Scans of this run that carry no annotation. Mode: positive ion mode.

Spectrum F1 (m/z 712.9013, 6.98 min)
strong (>30%): 709.8941 710.3955 712.9018
medium (5-30%): 86.0969 228.1958 393.1998 524.7858 566.3163 622.8589 625.8676 626.3751 710.8955 711.3950
weak (<5%): 523.7769 524.2786 525.2924 566.8223 573.7868 582.3011 648.8661 701.3828 701.8834

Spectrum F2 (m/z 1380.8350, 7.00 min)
strong (>30%): 1380.8333
medium (5-30%): 256.1895 329.1811 442.2634 454.2530 555.3495 567.3386 568.3414 680.4196 814.5016 826.4888 827.4922 1010.6223 1121.6807 1125.6505 1126.6566 1127.6561 1267.7471 1268.7546 1362.8267 1363.8224 1364.8217

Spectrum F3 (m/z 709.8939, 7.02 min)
strong (>30%): 709.8930
medium (5-30%): 86.0965 228.1968 381.2126 437.7523 509.7757 523.7774 524.7882 525.2905 566.3182 566.8184 567.3329 582.3051 582.8113 622.8636 623.3644 645.8674 687.3788 690.3872 700.8825 701.3835 701.8789

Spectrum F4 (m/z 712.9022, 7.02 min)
strong (>30%): 709.8917 712.9025
medium (5-30%): 86.0958 228.1958 321.2142 393.1991 523.7734 524.7851 566.3209 566.8173 582.2994 582.8088 622.8666 623.3531 701.3824 701.8795 710.3950 710.8983 711.3946
weak (<5%): 524.2715 645.8669 687.3766

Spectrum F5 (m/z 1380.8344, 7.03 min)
strong (>30%): 1380.8334
medium (5-30%): 147.0762 260.1605 329.1796 355.2307 442.2680 454.2553 539.3326 555.3458 567.3395 571.3067 701.4161 814.4908 826.4871 880.5267 1125.6464 1126.6506 1267.7441 1268.7606 1362.8184 1363.8182 1364.8088

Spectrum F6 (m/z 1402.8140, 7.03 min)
strong (>30%): 1402.8164
medium (5-30%): 709.8903 710.3897 710.8931
weak (<5%): 315.1923 490.8539 537.3644 568.3398 623.3666 718.8689 728.3762 745.7206 826.5015 886.8904 896.5004 1032.6232 1044.2495 1052.5892 1362.7997 1380.8263 1381.8416 1382.8445

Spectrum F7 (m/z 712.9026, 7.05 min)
strong (>30%): 709.8907 710.3929 712.9006
medium (5-30%): 86.0971 228.1962 393.2031 496.2765 523.7775 524.2761 524.7887 566.3152 566.8218 582.8027 585.8126 622.8615 623.8782 648.8669 649.3657 701.3787 704.3859 710.8990 711.3956

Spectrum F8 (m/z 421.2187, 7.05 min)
strong (>30%): 421.2179
medium (5-30%): 311.2535
weak (<5%): 90.9754 107.0859 112.9978 121.1046 181.1057 185.0105 198.0762 205.1292 227.1750 249.1024 267.1219 268.1609 321.1384 329.1852 358.2521 359.0313 359.2159 363.1674 383.1912 419.3152

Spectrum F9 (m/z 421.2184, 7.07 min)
strong (>30%): 421.2206
medium (5-30%): 93.0710 133.0252 160.9744 164.9226 169.0271 169.0969 173.0148 180.9904 182.0429 186.1342 218.1230 223.0622 249.1803 263.1650 275.0686 295.1790 340.1964 340.3871 350.1899 363.1591 375.2173

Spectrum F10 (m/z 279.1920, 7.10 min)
strong (>30%): 149.0232
medium (5-30%): 79.0547 93.0749 97.9880 107.0592 107.0818 109.8663 121.0311 123.0957 135.0273 142.0529 150.0273 154.0815 179.0010 186.1262 189.0337 197.1318 219.1106 230.0332 235.0925 243.0093 277.1841

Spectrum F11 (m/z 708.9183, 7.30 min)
strong (>30%): 256.2265 257.2311 284.2223
medium (5-30%): 86.0970 87.1006 128.9577 180.9051 199.1803 201.1307 238.2144 266.2085 279.8282 301.2035 310.1594 329.1808 406.1889 411.2040 483.2847 496.0784 509.7995 596.3964 637.3487

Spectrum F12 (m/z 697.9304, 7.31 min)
strong (>30%): 86.0964 256.2278 284.2204 482.2856 595.3772
medium (5-30%): 87.0988 147.0771 198.1687 214.1553 257.2332 284.1624 312.1581 329.1803 341.2161 425.2386 442.2724 512.2978 571.3381 592.3688 612.3412 628.3706 695.3970

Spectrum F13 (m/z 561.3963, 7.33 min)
strong (>30%): 561.3955
medium (5-30%): 97.0263 117.0044 133.0881 135.0874 155.0825 164.0280 233.1279 237.0902 251.1770 271.0497 280.1617 290.1160 293.2018 293.2290 323.2366 360.9891 363.2549 371.7986 437.2315 440.5004 492.2868

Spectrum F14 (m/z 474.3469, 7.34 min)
strong (>30%): 474.3453
medium (5-30%): 82.9474 99.0797 156.0742 157.1229 159.0735 164.1450 171.0230 172.0991 208.1151 247.1262 254.0962 255.0826 265.1293 277.1807 298.3123 301.1400 340.0389 375.1674 388.2586 392.9730 412.1595

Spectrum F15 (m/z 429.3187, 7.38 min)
strong (>30%): 429.3180
medium (5-30%): 95.0955 114.0942 120.0776 158.0836 167.0585 172.0922 223.7575 311.2962 312.3000 340.2185 353.1760
weak (<5%): 104.9268 106.0374 151.0175 152.9781 191.0341 211.0648 218.0937 311.1541 318.0717 394.2548

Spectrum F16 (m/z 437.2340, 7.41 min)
strong (>30%): 437.2346
medium (5-30%): 87.0467 126.0554 128.9621 150.0323 157.0841 167.0149 175.0078 212.0942 216.0700 237.1820 263.0782 265.1003 300.2347 307.1333 339.2270 339.2823 355.2000 358.1244 391.2020 414.1773 422.1877

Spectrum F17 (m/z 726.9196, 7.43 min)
strong (>30%): 726.9174
medium (5-30%): 86.0974 256.2263 421.2342 580.3361 585.3196 715.8889 723.9113 724.4074 724.9078 725.4081
weak (<5%): 409.2456 525.2849 537.7857 581.3419 582.3006 603.3370 639.8912 659.8765 704.9012 716.4045 718.4064

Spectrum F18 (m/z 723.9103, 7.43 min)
strong (>30%): 256.2271 723.9114
medium (5-30%): 86.0949 437.7544 438.7380 459.7628 523.7937 524.7932 525.2918 537.7916 538.2914 580.3406 582.3007 603.3394 636.8802 639.9080 659.8833 662.8864 663.3977 714.9113 715.4008 718.3993

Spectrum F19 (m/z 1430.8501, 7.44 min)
strong (>30%): 1430.8483
medium (5-30%): 724.4203 1408.8617
weak (<5%): 242.1551 359.1787 595.3773 673.3273 674.8394 688.4000 723.9074 726.4044 737.9172 892.3167 919.3156 933.5701 944.4185 960.0725 989.8705 1045.9541 1409.8728 1410.8542 1411.8766

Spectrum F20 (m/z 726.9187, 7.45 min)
strong (>30%): 723.9076 726.9192
medium (5-30%): 86.0973 256.2293 324.6927 343.2217 421.2299 437.7536 460.2572 496.2596 524.7932 525.2856 542.2882 571.3297 637.3817 639.9033 662.8668 701.4123 718.4089 719.4155 724.4060 724.9137

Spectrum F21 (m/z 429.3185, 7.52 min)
strong (>30%): 311.2962 429.3171
medium (5-30%): 117.9611 130.0865 133.0941 135.0782 149.1231 153.0667 155.0355 168.0673 172.1014 173.1064 178.9240 193.1362 198.0708 229.0004 259.1978 283.1029 298.1408 312.3037 316.0013 371.1821

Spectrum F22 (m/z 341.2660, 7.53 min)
strong (>30%): 341.2647
medium (5-30%): 78.0067 81.0664 102.8864 105.0348 169.9797 170.8724 187.0767 188.1194 205.1265 210.1851 213.0391 279.0904 293.1950 315.1750 323.1973
weak (<5%): 139.1186 143.9975 147.0670 176.9962 279.3096 307.2674

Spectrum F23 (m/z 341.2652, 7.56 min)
strong (>30%): 341.2645
medium (5-30%): 82.9456 96.0926 110.0832 119.0842 145.1017 153.1257 159.1237 166.1222 189.0011 214.0877 222.1993 235.2512 252.0820 253.1815 255.8580 261.0060 262.0475 297.2114 299.0992 305.2411 322.7758

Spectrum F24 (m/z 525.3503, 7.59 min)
strong (>30%): 525.3506
medium (5-30%): 226.1070 249.1116
weak (<5%): 77.0511 115.0923 117.0906 140.0699 172.0951 197.0818 206.1871 212.1552 221.1074 268.1255 301.1468 301.1760 315.1893 353.1615 364.9316 365.1899 467.2108 492.9842 505.3318

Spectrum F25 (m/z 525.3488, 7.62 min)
strong (>30%): 525.3508
medium (5-30%): 87.0431 147.1177 172.1017 189.0094 194.0740 203.1103 203.9241 212.0105 241.0358 250.2015 254.0993 257.0838 276.2057 301.1350 347.1247 372.3855 374.3136 389.2498 397.8591 429.2824 523.3217

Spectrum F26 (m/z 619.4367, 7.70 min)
strong (>30%): 393.9702 477.9909 540.0048 558.0162 619.4357
medium (5-30%): 204.9698 212.9171 269.9396 287.9569 289.9423 331.9500 351.9598 352.9532 353.9616 363.2092 373.9656 413.9763 415.9713 455.9857 475.9912 541.0065 559.0040

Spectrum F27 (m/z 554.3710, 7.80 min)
strong (>30%): 554.3712
medium (5-30%): 262.1444 301.1412 314.1993 337.1015 552.3594
weak (<5%): 89.0818 150.0932 153.0666 172.1036 173.1038 216.1417 217.1173 234.1487 263.1458 291.2334 313.2051 434.0118 458.7460 500.1018 503.3164 552.4263

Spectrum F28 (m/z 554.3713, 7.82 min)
strong (>30%): 554.3698
medium (5-30%): 117.0910 172.0979
weak (<5%): 87.0449 115.0751 141.0855 154.9785 158.0872 164.9227 176.1350 234.1497 262.1343 301.1442 302.8995 313.2101 314.1919 374.2017 389.2486 445.2793 447.3046 495.3257 497.2165

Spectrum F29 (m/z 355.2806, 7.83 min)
strong (>30%): 355.2823
medium (5-30%): 59.9266 89.0612 100.0761 101.0397 110.1019 113.0836 118.0846 125.0575 131.0859 133.1032 172.9887 180.0557 183.1739 185.0998 195.1164 239.1422 241.0456 271.2198 295.0836 297.2284 312.2561

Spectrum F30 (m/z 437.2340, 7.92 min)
strong (>30%): 437.2326
medium (5-30%): 93.0672 132.1029 176.1007 185.8903 186.1235 188.0648 189.0065 201.0388 240.1115 251.1328 305.2531 313.0822 317.0976 319.1646 325.2644 343.0587 354.1106 372.2355 419.3538 421.2814 421.3427

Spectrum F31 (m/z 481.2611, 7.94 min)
strong (>30%): 481.2613
medium (5-30%): 116.0732 128.0743 140.0736 149.0552 159.0887 177.0491 207.0414 223.0655 224.0582 225.0614 227.0495 265.2138 281.0540 285.0329 299.0643 300.0593 342.1061 343.2220 368.1550 387.2394 479.4319

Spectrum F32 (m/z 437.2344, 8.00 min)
strong (>30%): 437.2350
medium (5-30%): 87.0468 108.0922 109.1259 114.0985 124.0770 130.0684 151.0885 164.9254 172.0906 177.1152 182.0807 184.8884 196.0200 230.9418 236.0049 254.9241 268.1124 336.1248 389.1653 390.1295 397.2763

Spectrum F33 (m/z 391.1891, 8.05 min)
strong (>30%): 391.1892
medium (5-30%): 86.0796 91.0534 109.1029 121.0294 139.0391 149.0196 150.9799 151.0056 153.1235 164.9128 179.7814 191.1397 212.0396 219.1434 223.0003 248.8515 249.1087 319.1581 344.2311 346.2885 373.8948

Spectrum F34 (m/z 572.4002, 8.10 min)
strong (>30%): 299.1959 389.2504 447.2933 505.3349 569.3107 570.3133
medium (5-30%): 117.0931 184.8904 211.0952 215.1713 246.1963 313.1996 331.2080 371.2424 387.2344 390.2474 407.2411 448.2961 503.3236 506.3358 563.3755 564.3749

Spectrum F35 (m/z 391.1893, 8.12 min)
strong (>30%): 391.1888
medium (5-30%): 109.1031 116.9422 119.0887 149.0222 150.9795 151.0007 160.8739 173.0229 175.1526 182.9590 188.0051 190.1261 207.1073 213.0405 222.0928 223.0031 274.9617 280.0745 319.1640 325.2055 389.2621

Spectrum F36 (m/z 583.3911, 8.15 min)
strong (>30%): 583.3941
medium (5-30%): 172.0925 184.8920 254.1008 368.1782 371.2353 505.3324 522.8989 525.2794 563.3691 581.3203
weak (<5%): 89.0595 157.1043 161.0984 175.1317 230.7639 241.9759 290.1943 305.2509 443.1543 546.1102 558.0856

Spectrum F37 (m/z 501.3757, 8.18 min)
strong (>30%): 501.3754
medium (5-30%): 137.0632 164.9187 172.0947 174.0626 174.1072 184.0739 184.8911 186.1156 200.1242 213.0422 224.8893 229.0880 299.1874 301.1141 312.6888 318.1750 325.9911 337.2083 343.2264 415.0426 498.2645

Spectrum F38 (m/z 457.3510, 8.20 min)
strong (>30%): 457.3503
medium (5-30%): 107.0882 146.0587 151.1547 158.0775 159.0924 188.0719 410.3181
weak (<5%): 144.0826 145.1019 169.0870 182.9053 184.8901 214.1055 226.0994 248.1715 261.1316 276.1960 288.9698 315.1825 384.0291 427.1984

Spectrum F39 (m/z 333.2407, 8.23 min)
strong (>30%): 224.1275
medium (5-30%): 87.0413 95.0841 105.0777 110.0562 135.0830 136.0759 138.0984 145.0970 151.1522 152.1028 165.1272 174.0757 185.0838 189.1270 195.1278 210.8660 224.1708 261.1861 316.2314 331.2030 331.2955

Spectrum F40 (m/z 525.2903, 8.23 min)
strong (>30%): 525.2874
medium (5-30%): 121.0643 152.1387 158.0815 173.0865 186.1102 222.0870 244.1265 259.1245 266.1828 297.9799 299.1855 308.9670 311.2563 329.2196 343.0923 344.2200 415.3663 441.1854 459.8159 478.8100 523.3207

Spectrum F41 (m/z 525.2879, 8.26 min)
strong (>30%): 525.2883
medium (5-30%): 118.0886 163.0113 167.0819 172.0943 184.0306 184.8878 194.1598 218.1204 225.1276 241.1724 270.3271 278.1980 301.1377 334.1198 422.1840 426.2454 459.8102 466.2831 477.8315 503.5087 523.3039

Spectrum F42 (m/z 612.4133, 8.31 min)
strong (>30%): 612.4148
medium (5-30%): 447.2953
weak (<5%): 157.1292 173.0988 183.1553 191.0344 203.0141 224.0851 229.1541 233.1767 247.0996 255.1565 268.1192 284.8083 301.1418 313.2163 369.1437 389.2499 428.2672 452.2981 494.2917 576.0059

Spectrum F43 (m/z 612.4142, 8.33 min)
strong (>30%): 612.4126
medium (5-30%): 184.8920 313.1964
weak (<5%): 99.0834 117.0885 147.0913 175.1317 184.0712 216.9684 229.1561 233.1786 273.1651 300.2042 301.9357 311.0531 325.2340 389.2537 447.2958 505.3464 564.3760 568.9480 597.2759

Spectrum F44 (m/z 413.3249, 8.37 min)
strong (>30%): 413.3231
medium (5-30%): 87.0488 119.0847 134.0363 134.1099 144.0646 150.0619 175.1502 184.8875 185.0056 204.0351 214.1841 243.0874 245.0843 256.7814 263.1593 326.7778 347.3437 374.1718 377.8722 410.4814 411.2490

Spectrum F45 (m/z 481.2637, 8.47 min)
strong (>30%): 481.2619
medium (5-30%): 132.9867 163.1141 172.0980 206.1157 254.1396 391.3604 424.9627 461.4269 479.2502 479.3154
weak (<5%): 155.0546 181.0499 181.1237 190.1291 231.7859 233.2408 285.0368 345.2428 401.0342 433.2391 443.3264

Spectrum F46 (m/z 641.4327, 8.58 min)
strong (>30%): 641.4373
medium (5-30%): 447.2879
weak (<5%): 111.0094 130.0665 175.1373 197.1161 263.1404 283.2602 284.8159 301.1407 315.1514 322.1665 331.1986 387.1682 389.2681 473.2165 503.3232 505.3564 530.7200 554.9168 563.3787 613.6772

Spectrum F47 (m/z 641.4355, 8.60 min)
strong (>30%): 641.4367
medium (5-30%): 389.2527
weak (<5%): 117.0884 175.1338 176.1331 177.1145 233.1837 271.9350 288.9400 363.2920 412.2944 413.2717 447.2953 503.3115 505.3476 552.3444 563.3775 621.4327 627.5925 633.9277 634.9492 639.3481

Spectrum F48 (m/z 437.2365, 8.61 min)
strong (>30%): 437.2357
medium (5-30%): 110.1107 137.1334 139.1074 149.1868 164.0133 173.1332 183.1524 184.8653 186.1161 202.8843 204.0440 211.1437 223.2027 263.8632 268.9668 303.2053 326.1427 358.3590 376.4329 435.2845 435.3004

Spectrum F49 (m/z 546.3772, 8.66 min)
strong (>30%): 546.3782
medium (5-30%): 161.0599 207.0665 225.0796 265.0914 307.0662 322.1224 377.1932 416.2369 434.2527 435.2500 437.2110 489.3213 544.3647
weak (<5%): 87.0451 119.0499 170.0528 217.1239 301.2072 353.0913 405.1689 441.7876

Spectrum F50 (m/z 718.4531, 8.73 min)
strong (>30%): 718.4532
medium (5-30%): 374.1664 486.2853 519.2645 546.3047 547.3057 606.3267 656.4132 658.4291 715.4565 716.4411
weak (<5%): 191.1421 221.1731 243.1406 295.1156 334.1675 446.2070 575.5061 598.4149 606.3721 659.4304 715.3193

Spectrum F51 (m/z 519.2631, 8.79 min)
strong (>30%): 519.2634
medium (5-30%): 133.0880 135.0860 151.0796 193.0546 197.0823 198.0944 203.1001 240.9176 242.8529 247.1341 294.1501 307.1094 331.9995 347.2821 363.1741 369.2640 406.2600 516.3664 517.2269 517.3372 517.3932

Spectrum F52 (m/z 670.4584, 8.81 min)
strong (>30%): 670.4583
medium (5-30%): 668.4120
weak (<5%): 118.0936 157.1026 158.0833 168.0632 172.0959 173.0971 175.1467 212.0522 254.1012 276.1577 284.8178 289.1402 389.2542 409.2659 447.2976 506.3385 533.1513 585.4023 621.4155 648.4205

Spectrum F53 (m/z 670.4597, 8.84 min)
strong (>30%): 670.4572
weak (<5%): 79.0535 99.0799 101.0964 117.0926 172.0951 175.1349 184.8915 233.1769 283.2654 331.2081 332.2243 389.2478 447.3052 505.3402 541.1307 563.3708 603.3915 611.3893 620.6371 663.5771 664.8425

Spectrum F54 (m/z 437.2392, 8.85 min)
strong (>30%): 437.2386
medium (5-30%): 121.0672 136.0883 149.0319 155.0885 162.9971 184.8855 201.1643 205.1991 216.0219 240.0824 252.9334 344.7753 387.3338 388.3242 389.3002 400.4509 418.9987 435.2929
weak (<5%): 198.0386 213.1088 419.9717

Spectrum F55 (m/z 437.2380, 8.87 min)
strong (>30%): 437.2384
medium (5-30%): 91.0822 120.0674 121.1021 126.0606 153.1217 172.0996 180.9194 184.8907 189.1744 199.0299 200.9020 209.0581 214.2606 284.8312 289.1265 289.2921 311.2928 349.1812 398.2776 419.1548 435.3047

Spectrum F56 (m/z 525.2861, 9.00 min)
strong (>30%): 525.2860
medium (5-30%): 127.0549 172.0930 184.8878 190.9050 203.0618 252.8703 254.1070 255.1112 288.1723 297.1769 320.8891 325.2014 346.7950 367.0722 378.2075 381.3336 393.1346 411.2762 479.3095 522.3575 522.5973

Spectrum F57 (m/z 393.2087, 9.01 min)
strong (>30%): 393.2087
medium (5-30%): 87.0435 89.0593 134.1049 135.0851 140.9934 142.0742 152.0722 156.9872 166.0504 172.1023 185.8903 189.0037 217.0557 240.9098 246.1553 258.8714 285.1332 290.1090 309.1482 319.2319 347.2279

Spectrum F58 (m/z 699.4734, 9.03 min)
strong (>30%): 699.4739
weak (<5%): 117.0922 172.0993 184.8917 186.0176 205.1206 216.9707 252.8777 285.8116 312.9624 371.2388 389.2475 447.2953 470.7399 483.1772 507.3272 538.0329 563.3827 620.4047 679.4523 692.8079 697.7043

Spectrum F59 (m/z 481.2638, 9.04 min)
strong (>30%): 481.2603
medium (5-30%): 107.9660 172.0944 184.8905 197.1318 200.1997 248.9826 412.9870 445.4241 462.4487
weak (<5%): 160.0099 178.0167 194.0820 221.1543 254.0979 271.2426 275.1952 316.2201 396.2740 399.2434 403.3728 479.2575

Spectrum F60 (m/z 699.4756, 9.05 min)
strong (>30%): 699.4751
weak (<5%): 117.0906 155.0899 157.1040 186.1452 217.1056 226.9594 232.1212 244.1821 360.3057 373.1488 389.2504 412.9872 437.1773 447.2954 505.3293 614.8177 619.4348 621.4161 685.4714 693.6666 697.6617

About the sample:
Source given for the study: environmental samples
MS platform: maXis
Preparation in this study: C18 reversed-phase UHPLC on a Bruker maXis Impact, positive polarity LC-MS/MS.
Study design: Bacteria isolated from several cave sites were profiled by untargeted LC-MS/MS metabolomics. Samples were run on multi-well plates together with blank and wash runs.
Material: bacterial isolate
Setting: cave
Title: Cave Bacteria Metabolic Profiling
